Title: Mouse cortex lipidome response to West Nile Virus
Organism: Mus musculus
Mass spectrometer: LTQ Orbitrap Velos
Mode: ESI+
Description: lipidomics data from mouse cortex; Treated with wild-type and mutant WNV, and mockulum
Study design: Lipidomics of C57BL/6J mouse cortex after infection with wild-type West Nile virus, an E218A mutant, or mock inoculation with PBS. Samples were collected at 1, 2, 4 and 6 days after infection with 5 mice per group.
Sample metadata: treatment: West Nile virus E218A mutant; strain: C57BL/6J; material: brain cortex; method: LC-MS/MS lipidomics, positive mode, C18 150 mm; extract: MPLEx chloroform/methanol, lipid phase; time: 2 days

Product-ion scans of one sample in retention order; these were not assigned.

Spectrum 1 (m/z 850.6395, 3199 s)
strong (>30%): 184.0730
medium (5-30%): 95.0854 185.0775 186.0778 218.0561 225.0993 341.2952 576.6267 651.5360 665.5557
weak (<5%): 148.9729 226.7475 607.5837 708.0172

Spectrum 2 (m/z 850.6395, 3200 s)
strong (>30%): 195.0459 218.1221 414.5096 625.5861 651.7552 665.6346 709.9315 800.7131 808.5781
medium (5-30%): 568.3583 626.7286

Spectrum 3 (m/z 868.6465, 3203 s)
strong (>30%): 528.5172 602.3624 834.5010
medium (5-30%): 243.9846 283.9891 320.1093 341.2227 366.3491 471.2421 609.0258 760.3572 770.5616 807.8337 840.6818

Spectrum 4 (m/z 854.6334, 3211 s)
strong (>30%): 795.5708 798.3729
medium (5-30%): 184.0789 247.0946 450.4722 604.4434 614.4152 627.6577 628.5968 634.4696 671.7343 756.4066 837.0441

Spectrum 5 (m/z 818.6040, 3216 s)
strong (>30%): 183.9759 759.5242
medium (5-30%): 635.6176 677.5575

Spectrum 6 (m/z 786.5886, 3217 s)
strong (>30%): 183.9577 185.1062
medium (5-30%): 186.0447 601.7351 645.5972 743.6339
weak (<5%): 389.4045

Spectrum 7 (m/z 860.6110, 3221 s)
strong (>30%): 184.0512
medium (5-30%): 675.6141 773.5828

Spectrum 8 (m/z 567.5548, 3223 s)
strong (>30%): 285.3418 339.3557 511.2848 549.5399
medium (5-30%): 221.1822 225.0473 255.3190 283.2857 343.1235 361.0626 417.3802 453.3556 512.2992 550.4780

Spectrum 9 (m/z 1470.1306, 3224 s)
strong (>30%): 734.7655 735.6373
medium (5-30%): 736.5895 748.6925 749.6752 918.7190
weak (<5%): 917.6952

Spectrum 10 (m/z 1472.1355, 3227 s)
strong (>30%): 184.0731
medium (5-30%): 124.9997 185.0767 186.0774

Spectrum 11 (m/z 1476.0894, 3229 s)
strong (>30%): 734.5743 742.7462
medium (5-30%): 735.3011 736.6411 737.6821 738.5952 739.7188 740.7382 753.8031 756.6464 917.8217 1417.3896
weak (<5%): 748.8118 923.9297

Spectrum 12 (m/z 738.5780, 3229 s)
strong (>30%): 184.0730 185.0766 186.0774
medium (5-30%): 187.0807

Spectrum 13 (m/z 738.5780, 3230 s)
strong (>30%): 183.9914 185.0034 186.0560
medium (5-30%): 187.1346

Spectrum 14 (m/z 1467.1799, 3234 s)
strong (>30%): 731.6780 732.8163 734.8409 735.6836 736.6169 917.7911 918.7657
medium (5-30%): 745.7495 748.7084 749.6935 837.7252 915.8197 919.7715 1407.3564

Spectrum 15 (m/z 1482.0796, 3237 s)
strong (>30%): 734.6057 735.7717 749.7897
medium (5-30%): 736.7796 737.8098 746.7528 747.8744 748.7533 820.9036 932.7942 1114.5780 1115.5762 1423.0891 1469.4336

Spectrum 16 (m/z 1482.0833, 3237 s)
strong (>30%): 184.0729
medium (5-30%): 140.9714 162.8963 185.0761 198.0889 201.2574 368.6683 447.5193 655.2439 769.8760 834.3066 1268.4972 1271.6493 1297.1880

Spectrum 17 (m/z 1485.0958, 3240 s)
strong (>30%): 694.6530 750.6372 753.7114 754.7435
medium (5-30%): 571.7719 734.4935 735.8491 751.7990 933.9386 937.7191 1119.0386 1425.4719 1466.1993 1470.3467

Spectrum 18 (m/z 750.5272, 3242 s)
strong (>30%): 198.1566 199.1260 364.3652 365.3323 385.3826
medium (5-30%): 151.9184 387.4305 551.6840 670.5852 721.5641 732.6968
weak (<5%): 366.2837

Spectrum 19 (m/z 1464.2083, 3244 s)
strong (>30%): 731.8005 732.6324 914.7826 915.8131
medium (5-30%): 713.6807 733.6910 916.7939
weak (<5%): 367.2842 746.7669 837.9191

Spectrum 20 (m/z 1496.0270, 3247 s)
strong (>30%): 734.6461 735.6467 736.6895 760.6757 761.6669 762.6509
medium (5-30%): 748.6953 749.6844 750.7518 763.7366 775.7133 776.6522 945.6373 1437.3408

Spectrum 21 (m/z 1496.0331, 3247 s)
strong (>30%): 734.6577 735.6766 760.6870 761.6659
medium (5-30%): 736.6674 748.6835 749.6432 762.6278 774.6599 775.7089 917.7222 944.7455 1436.1959
weak (<5%): 918.7151

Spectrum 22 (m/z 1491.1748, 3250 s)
strong (>30%): 731.7014 760.6705 943.6910
medium (5-30%): 774.6821

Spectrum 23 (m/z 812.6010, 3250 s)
strong (>30%): 184.0195
medium (5-30%): 185.0881 186.1224 556.5647

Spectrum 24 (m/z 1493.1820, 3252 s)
strong (>30%): 731.7050 732.6959 760.6440 761.6630 943.7590 944.7423
medium (5-30%): 733.7073 762.7924 774.8248 775.7646 945.7551

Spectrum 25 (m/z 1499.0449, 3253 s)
strong (>30%): 735.6541 736.6380 737.6688 761.7101 762.6412 763.7267 764.7191
medium (5-30%): 734.5795 738.7115 750.7334 760.9163 775.6177 946.8320 1439.2887

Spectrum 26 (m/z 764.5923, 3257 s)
strong (>30%): 184.0730 185.0767 186.0774
medium (5-30%): 187.0807

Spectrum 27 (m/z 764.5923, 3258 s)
strong (>30%): 183.9750 185.0357 186.1326
medium (5-30%): 187.0946 188.0738 623.6988 624.5598
weak (<5%): 721.6416

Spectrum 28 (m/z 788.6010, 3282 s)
strong (>30%): 184.0895 367.3773
medium (5-30%): 647.7672 745.8567
weak (<5%): 186.0972

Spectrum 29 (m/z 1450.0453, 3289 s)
strong (>30%): 364.2531 724.8231 725.5707 726.6566 948.9159
medium (5-30%): 365.3199 583.5481 678.9803 863.8444 947.8127
weak (<5%): 584.6636

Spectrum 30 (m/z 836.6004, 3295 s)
strong (>30%): 184.0066
medium (5-30%): 185.0414 651.6528

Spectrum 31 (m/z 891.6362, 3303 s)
strong (>30%): 653.7261 709.5303 710.5527 833.4684 834.2980
medium (5-30%): 290.1847 526.4070 608.4567 667.2994 811.1299 835.2292 875.9194

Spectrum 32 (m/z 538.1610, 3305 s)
strong (>30%): 149.0446 281.0506 283.0477 299.0611 300.0618 301.0583 346.9737 417.0339
medium (5-30%): 151.0414 167.0551 221.0838 282.0509 361.0254 416.0363

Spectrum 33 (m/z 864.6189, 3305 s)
strong (>30%): 184.0730
medium (5-30%): 185.0769 186.0776 262.0508

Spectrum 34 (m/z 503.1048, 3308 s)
strong (>30%): 149.0447 281.0508 299.0613 344.9760 415.0361
medium (5-30%): 167.0552 221.0840 239.0943 326.9648 341.0178 359.0280

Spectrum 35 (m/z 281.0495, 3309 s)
strong (>30%): 281.0510
medium (5-30%): 265.0196
weak (<5%): 245.2270 266.9990

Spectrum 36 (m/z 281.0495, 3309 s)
strong (>30%): 246.2655 264.2747
medium (5-30%): 169.0796 221.0809 263.2005

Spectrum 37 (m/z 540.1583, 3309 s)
strong (>30%): 149.0446 151.0414 283.0479 301.0583 302.0592 303.0556 419.0316
medium (5-30%): 167.0552 282.0509 284.0482 285.0447 299.0608 300.0619 417.0336

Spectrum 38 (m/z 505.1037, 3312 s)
strong (>30%): 149.0446 167.0550 299.0609 301.0580 346.9731
medium (5-30%): 150.0437 151.0417 221.0834 281.0503 283.0481 300.0616 344.9751 361.0237 417.0341

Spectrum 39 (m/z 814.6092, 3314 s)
strong (>30%): 184.0730 185.0766 186.0773
medium (5-30%): 187.0807

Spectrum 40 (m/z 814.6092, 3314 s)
strong (>30%): 184.0471 185.0629 186.1142
medium (5-30%): 187.0652 673.6633
weak (<5%): 527.4775

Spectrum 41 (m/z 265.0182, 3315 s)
strong (>30%): 247.2912
medium (5-30%): 121.1000 163.2036 165.1152
weak (<5%): 95.1053 155.1236

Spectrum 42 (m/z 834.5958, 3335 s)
strong (>30%): 184.0801 775.6218
medium (5-30%): 524.6553 754.1437 816.6852
weak (<5%): 548.3385

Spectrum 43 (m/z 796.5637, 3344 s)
strong (>30%): 616.7487 634.7422 655.7880
medium (5-30%): 604.6979 613.6315 617.7854 618.6521 627.7977 653.6819 654.8877 662.5563 737.7697 741.4261
weak (<5%): 370.3729

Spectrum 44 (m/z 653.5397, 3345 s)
strong (>30%): 341.3110 342.3402 343.3593
medium (5-30%): 145.0659 159.0606 169.0902 171.0877 173.1106 183.1033 185.0859 211.1360 267.2834 268.2618 368.3858

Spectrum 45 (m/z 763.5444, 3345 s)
strong (>30%): 184.0729
medium (5-30%): 185.0767 186.0772 385.2720 386.2765

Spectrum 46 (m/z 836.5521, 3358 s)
strong (>30%): 184.0758
medium (5-30%): 185.1030 341.2142 550.3809 651.6653
weak (<5%): 552.2089

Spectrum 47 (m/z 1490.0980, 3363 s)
strong (>30%): 603.5967 604.5931 605.6510 744.7204 745.6203 746.6442

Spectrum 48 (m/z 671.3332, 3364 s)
strong (>30%): 654.3502
medium (5-30%): 296.2994 297.2861 341.9770
weak (<5%): 340.9949

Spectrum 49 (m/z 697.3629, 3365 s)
strong (>30%): 311.3572 323.3908 599.5281 678.9324 680.4883
medium (5-30%): 337.2227 340.1261 410.4374 441.4838 452.4498 536.5258 573.7585 583.6234 679.6005

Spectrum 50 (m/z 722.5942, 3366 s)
strong (>30%): 183.9751
medium (5-30%): 185.0492
weak (<5%): 185.9923

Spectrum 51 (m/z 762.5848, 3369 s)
strong (>30%): 184.0722 378.2967 385.3737
medium (5-30%): 185.0785 186.0325 744.5909

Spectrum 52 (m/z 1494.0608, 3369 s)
strong (>30%): 720.6862 774.6684
medium (5-30%): 721.7070 734.7487 775.6547 788.7241 957.7471
weak (<5%): 789.7441 1435.2493

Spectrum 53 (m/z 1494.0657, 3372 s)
strong (>30%): 720.6826 774.6742
medium (5-30%): 718.6559 719.8778 734.7562 760.6763 775.6620 788.6671 957.7296 1435.2848
weak (<5%): 627.5836

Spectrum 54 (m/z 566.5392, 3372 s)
strong (>30%): 510.3831
medium (5-30%): 340.0158 486.3939 509.5551 548.6535

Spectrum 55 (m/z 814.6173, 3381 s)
strong (>30%): 183.9762 185.0203
medium (5-30%): 186.0508 673.5925 771.6382

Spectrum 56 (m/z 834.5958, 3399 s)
strong (>30%): 183.9909 775.5767
medium (5-30%): 651.7265
weak (<5%): 776.6368

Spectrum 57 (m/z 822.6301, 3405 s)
strong (>30%): 184.0233
medium (5-30%): 185.0462 763.6136
weak (<5%): 779.6193

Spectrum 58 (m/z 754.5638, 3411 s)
strong (>30%): 364.2575 365.2614 389.2987 390.3086 735.6099
medium (5-30%): 366.3158 391.3633 613.7185 736.6837
weak (<5%): 266.2737 694.7285 695.6309

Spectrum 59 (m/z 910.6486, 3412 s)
strong (>30%): 579.2982 621.4990 638.6626 851.7435 901.8556
medium (5-30%): 482.4596 604.4432 628.0365 727.5688

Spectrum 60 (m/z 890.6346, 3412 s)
strong (>30%): 184.0730 264.2682
medium (5-30%): 99.9453 125.0000 141.9401 150.9555 185.0770 252.2681 556.7754 682.2979 814.7538
weak (<5%): 91.9688 138.0755 460.8877

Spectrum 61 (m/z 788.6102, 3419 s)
strong (>30%): 184.0789
medium (5-30%): 262.3032 608.7323 729.7705
weak (<5%): 282.3528 771.1925

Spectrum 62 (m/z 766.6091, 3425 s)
strong (>30%): 184.0731 185.0768 186.0775
medium (5-30%): 124.9998 187.0808

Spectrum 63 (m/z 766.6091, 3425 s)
strong (>30%): 184.0082 185.0648 186.0682
medium (5-30%): 187.1051

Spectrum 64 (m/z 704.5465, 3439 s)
strong (>30%): 364.3296 365.3480 366.3372 391.3439 686.5824
medium (5-30%): 315.3327 340.2891 341.7244 390.4397 392.3978 563.7988

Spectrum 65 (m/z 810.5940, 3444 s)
strong (>30%): 146.9816 184.0731 605.5494 627.5320
medium (5-30%): 467.2528 751.5231 810.5978

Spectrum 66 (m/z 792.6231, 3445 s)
strong (>30%): 184.0730 185.0767 186.0774
medium (5-30%): 187.0807

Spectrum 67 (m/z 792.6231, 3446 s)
strong (>30%): 183.9669 185.0000 186.0581 651.5542
medium (5-30%): 187.0394 652.1917 749.4977
weak (<5%): 526.3146 774.6632

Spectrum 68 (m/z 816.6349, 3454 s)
strong (>30%): 184.0537 185.0982 675.6423 773.5807
medium (5-30%): 186.0901 523.5815 551.3754
weak (<5%): 505.4639 524.5834 537.6423 552.6585 693.6387

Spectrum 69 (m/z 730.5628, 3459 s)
strong (>30%): 339.2890 340.2924 341.2950
medium (5-30%): 95.0855 292.2994 293.3024 390.2759 391.2795 392.2829
weak (<5%): 97.1011 109.1008 294.3058

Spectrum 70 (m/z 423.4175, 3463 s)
strong (>30%): 369.4477
medium (5-30%): 123.1234 125.0823 167.1726 227.2302 283.2930 414.3533

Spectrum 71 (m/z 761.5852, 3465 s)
strong (>30%): 183.9937
medium (5-30%): 185.0955 267.2956 292.3459 294.2944 295.3210 296.2191 297.3674 523.4547 663.5747 665.0117
weak (<5%): 510.3006 717.4725 718.6581

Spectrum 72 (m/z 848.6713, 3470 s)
strong (>30%): 184.2131 418.7133 777.8099 789.7102
medium (5-30%): 665.7097

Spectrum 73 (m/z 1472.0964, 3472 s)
strong (>30%): 392.2415 579.6475 720.7750 752.5365 970.9307
medium (5-30%): 305.3146 361.3248 578.7041 611.6288 698.3582 734.9263 753.1603 1412.7415 1454.1309

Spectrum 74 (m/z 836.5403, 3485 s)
strong (>30%): 651.6810 777.5696
medium (5-30%): 184.0648 653.6898 793.6294

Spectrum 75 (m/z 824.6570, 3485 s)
strong (>30%): 644.7823 646.9417 662.7590 683.9795 722.4231
medium (5-30%): 184.0953 583.4047 584.9365 655.6656 806.7833

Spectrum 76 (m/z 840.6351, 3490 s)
strong (>30%): 184.0655
medium (5-30%): 185.1108 655.6621 764.8334 822.9080
weak (<5%): 186.0909 782.8721

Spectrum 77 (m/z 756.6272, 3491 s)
strong (>30%): 146.9817 366.3087 573.4830 615.5621
medium (5-30%): 184.0732 264.2701 365.3040 367.3112 369.3232 392.3210 441.7752 551.5035 605.5250 697.4738

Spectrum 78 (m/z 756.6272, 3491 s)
strong (>30%): 614.6348 615.6384
medium (5-30%): 390.3140 391.2697 613.6656 697.5413 738.6832
weak (<5%): 576.7253

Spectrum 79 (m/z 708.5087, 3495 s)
strong (>30%): 496.2681 551.3278 552.3309 608.3931
medium (5-30%): 495.2646 607.3894 664.4563

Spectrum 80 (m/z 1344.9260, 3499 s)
strong (>30%): 606.4476 742.5941 1328.0702
medium (5-30%): 463.1014 496.1934 551.5135 627.5074 664.5729 698.4471 1213.3595 1326.1400

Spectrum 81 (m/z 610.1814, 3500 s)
strong (>30%): 221.0839 285.0091 355.0693
medium (5-30%): 149.0446 167.0552 239.0944 281.0506 299.0611 344.9758 400.9840 415.0357 418.9944

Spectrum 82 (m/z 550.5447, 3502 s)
strong (>30%): 264.2509 265.2225 532.5829
medium (5-30%): 266.2456 283.2589 520.5660 531.6533
weak (<5%): 282.2310 284.2329

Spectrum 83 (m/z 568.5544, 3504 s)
strong (>30%): 550.5276
medium (5-30%): 283.2690 314.1901 525.3782

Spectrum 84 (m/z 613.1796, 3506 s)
strong (>30%): 149.0447 221.0840 285.0090 286.0093 287.0061 355.0694 356.0699 357.0670 358.0673
medium (5-30%): 222.0842 239.0945 288.0067 300.0617 301.0585

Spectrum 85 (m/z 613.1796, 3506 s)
strong (>30%): 594.7513 595.7364

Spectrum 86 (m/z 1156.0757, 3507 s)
strong (>30%): 588.7292 589.7367 590.7500
medium (5-30%): 505.3729 528.3499 544.7930 557.5264

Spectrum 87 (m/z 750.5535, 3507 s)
strong (>30%): 184.0728 607.5538 608.5598 609.5643
medium (5-30%): 164.0079 185.0775 186.0750 361.2725 385.2748 386.2763 387.2864 390.2752 606.5496 707.4991

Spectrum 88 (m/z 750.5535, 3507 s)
strong (>30%): 607.6583 608.6837 609.6483
medium (5-30%): 361.3280 364.3408 365.3712 390.3152 606.7577 707.6387 732.5626

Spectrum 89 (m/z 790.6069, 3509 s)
strong (>30%): 184.0405 184.9849 406.4400 772.7195
medium (5-30%): 185.9869 385.3519 605.7791 649.5936 747.7120

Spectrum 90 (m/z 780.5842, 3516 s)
strong (>30%): 390.2572 600.6119 618.6285 639.5925 762.7260
medium (5-30%): 388.3991 391.4126 392.3754 393.4196 394.3771 602.7880
weak (<5%): 387.3001

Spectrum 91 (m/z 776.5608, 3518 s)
strong (>30%): 184.0694 392.3503 733.6169
medium (5-30%): 312.3251 385.2163 613.8591 635.6063 732.9377
weak (<5%): 363.3973 653.7765
